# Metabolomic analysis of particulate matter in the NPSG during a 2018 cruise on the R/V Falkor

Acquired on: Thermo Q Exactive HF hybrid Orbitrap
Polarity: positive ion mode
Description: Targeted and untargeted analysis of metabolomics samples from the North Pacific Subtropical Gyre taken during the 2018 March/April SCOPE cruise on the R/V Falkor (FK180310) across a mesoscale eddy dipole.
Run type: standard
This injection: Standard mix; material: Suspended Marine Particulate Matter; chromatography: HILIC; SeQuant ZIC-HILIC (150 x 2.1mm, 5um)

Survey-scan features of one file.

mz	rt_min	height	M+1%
822.990	14.20	5.0e4	-
135.032	14.20	5.0e4	-
366.959	14.20	4.9e4	-
111.039	14.22	1.5e5	-
423.899	14.22	1.5e5	-
177.948	14.22	1.3e5	-
197.992	14.22	1.3e5	-
295.976	14.22	1.2e5	-
381.971	14.22	1.1e5	-
463.925	14.22	9.2e4	-
512.897	14.22	9.0e4	-
295.988	14.22	8.7e4	-
557.865	14.22	8.4e4	-
280.958	14.22	8.1e4	-
587.859	14.22	7.7e4	-
368.958	14.22	7.6e4	-
657.830	14.22	6.9e4	-
338.912	14.22	6.5e4	-
324.931	14.22	6.3e4	-
256.264	14.22	6.1e4	-
354.925	14.22	5.7e4	-
257.138	14.22	5.1e4	-
212.128	14.22	5.0e4	-
74.033	14.22	4.2e4	-
122.547	14.23	1.2e5	-
395.951	14.23	9.6e4	-
379.875	14.23	7.4e4	-
396.901	14.23	6.7e4	-
223.023	14.23	6.3e4	-
115.059	14.23	5.6e4	-
74.531	14.23	5.1e4	-
281.920	14.25	2.2e5	-
365.957	14.25	1.9e5	-
252.976	14.25	1.0e5	-
472.878	14.25	1.0e5	-
499.824	14.25	9.2e4	-
442.884	14.25	9.1e4	-
201.963	14.25	7.8e4	-
355.887	14.25	7.3e4	-
299.930	14.25	7.3e4	-
323.935	14.25	6.1e4	-
219.978	14.25	5.6e4	-
336.326	14.25	5.5e4	-
368.905	14.25	5.4e4	-
299.981	14.26	2.2e5	-
262.034	14.26	1.2e5	-
477.906	14.26	1.2e5	-
424.895	14.26	1.0e5	-
279.961	14.26	9.0e4	-
266.006	14.26	6.6e4	-
180.982	14.26	6.4e4	-
261.997	14.26	6.3e4	-
325.030	14.26	6.0e4	-
267.159	14.26	5.7e4	-
187.097	14.26	5.3e4	-
75.100	14.26	4.4e4	-
230.139	14.26	4.3e4	-
241.155	14.26	3.8e4	-
235.938	14.31	6.6e4	-
151.087	14.31	5.0e4	-
149.096	14.32	4.7e4	-
351.966	14.32	4.3e4	-
271.154	14.32	4.2e4	-
305.979	14.34	7.9e4	-
504.871	14.34	6.4e4	-
447.930	14.34	5.3e4	-
99.532	14.34	4.4e4	-
261.989	14.35	8.8e4	-
166.098	14.35	6.0e4	-
442.869	14.35	5.1e4	-
223.133	14.35	4.2e4	-
232.154	14.35	4.0e4	-
111.081	14.37	3.1e5	12
258.955	14.37	2.5e5	-
468.904	14.37	1.4e5	-
400.912	14.37	1.1e5	-
140.082	14.37	6.4e4	-
213.149	14.37	5.1e4	-
344.916	14.37	5.0e4	-
388.929	14.37	4.6e4	-
98.061	14.37	4.6e4	-
96.081	14.37	4.6e4	-
283.154	14.37	4.5e4	-
304.977	14.38	2.4e5	-
327.993	14.38	2.2e5	-
286.967	14.38	1.9e5	27
470.902	14.38	7.1e4	-
201.951	14.38	5.0e4	-
152.047	14.38	4.2e4	-
97.040	14.38	3.8e4	-
262.985	14.40	1.0e5	-
329.991	14.40	7.3e4	-
253.144	14.40	4.1e4	-
260.988	14.41	3.0e5	-
341.994	14.41	9.2e4	-
469.905	14.41	6.1e4	-
336.326	14.41	5.0e4	-
215.164	14.43	6.0e4	-
260.952	14.43	4.9e4	-
274.165	14.43	4.1e4	-
239.128	14.44	7.0e4	-
75.100	14.44	5.8e4	-
354.940	14.44	4.7e4	-
342.995	14.46	5.0e4	-
122.689	14.49	5.9e4	-
413.987	14.49	4.9e4	-
473.964	14.50	1.1e5	-
104.082	14.50	6.6e4	-
450.948	14.50	6.3e4	-
474.965	14.50	6.1e4	-
429.974	14.50	5.5e4	-
255.159	14.50	4.1e4	-
169.122	14.50	3.8e4	-
432.937	14.52	4.2e4	-
136.087	14.52	4.1e4	-
156.102	14.52	3.9e4	-
269.138	14.52	3.8e4	-
130.098	14.53	5.6e4	-
241.943	14.53	5.5e4	-
362.217	14.53	5.4e4	-
274.274	14.53	5.2e4	-
343.992	14.53	4.5e4	-
142.048	14.55	6.5e4	-
128.071	14.56	4.0e4	-
123.394	14.69	5.8e4	-
151.098	14.69	4.3e4	-
138.066	14.69	3.8e4	-
312.016	14.70	4.2e4	-
250.129	14.70	3.9e4	-
103.087	14.72	4.9e4	-
112.087	14.72	4.6e4	-
308.170	14.72	3.9e4	-
184.029	14.73	2.5e5	-
184.057	14.73	6.1e4	-
177.055	14.73	4.1e4	-
136.105	14.73	3.9e4	-
256.264	14.75	5.0e4	-
277.199	14.75	4.2e4	-
370.991	14.76	5.2e4	-
60.058	14.76	4.4e4	-
189.160	14.78	1.9e5	-
227.024	14.78	4.8e4	-
99.532	14.79	4.8e4	-
112.087	14.79	4.6e4	-
169.122	14.81	4.5e4	-
246.170	14.82	4.9e4	-
136.112	14.82	4.2e4	-
454.961	14.84	7.7e4	-
115.059	14.84	5.1e4	-
396.037	14.84	4.8e4	-
543.942	14.84	3.8e4	-
143.067	14.85	6.7e4	-
220.647	14.85	4.6e4	-
244.154	14.85	4.2e4	-
410.971	14.85	4.2e4	-
185.026	14.87	1.5e5	-
392.228	14.87	4.7e4	-
97.001	14.87	4.0e4	-
313.143	14.87	3.8e4	-
270.012	14.88	2.1e5	-
415.982	14.88	6.7e4	-
416.979	14.88	5.7e4	-
380.228	14.88	5.3e4	-
161.013	14.88	5.2e4	-
649.883	14.88	4.0e4	-
228.019	14.90	6.1e4	-
202.040	14.90	5.5e4	-
322.186	14.90	5.1e4	-
232.155	14.90	3.9e4	-
284.295	14.94	3.8e4	-
183.032	14.96	8.1e4	-
165.114	14.96	6.0e4	-
397.972	14.99	9.4e4	-
135.081	14.99	5.2e4	-
149.096	14.99	4.4e4	-
129.091	14.99	4.0e4	-
255.123	14.99	3.9e4	-
112.087	14.99	3.8e4	-
396.970	15.00	2.0e5	-
280.999	15.00	4.2e4	-
199.181	15.00	4.2e4	-
187.144	15.00	4.1e4	-
87.092	15.02	1.3e5	-
179.054	15.02	7.9e4	-
456.959	15.02	4.9e4	-
271.154	15.02	3.9e4	-
187.108	15.04	7.3e4	-
186.113	15.04	4.2e4	-
211.097	15.04	4.1e4	-
127.098	15.04	3.9e4	-
151.075	15.04	3.9e4	-
116.989	15.05	1.3e5	-
143.003	15.05	5.5e4	-
310.988	15.05	4.9e4	-
256.264	15.05	3.8e4	-
74.033	15.08	4.8e4	-
183.994	15.08	4.5e4	-
480.940	15.10	5.1e4	-
149.060	15.10	4.8e4	-
398.968	15.11	8.3e4	-
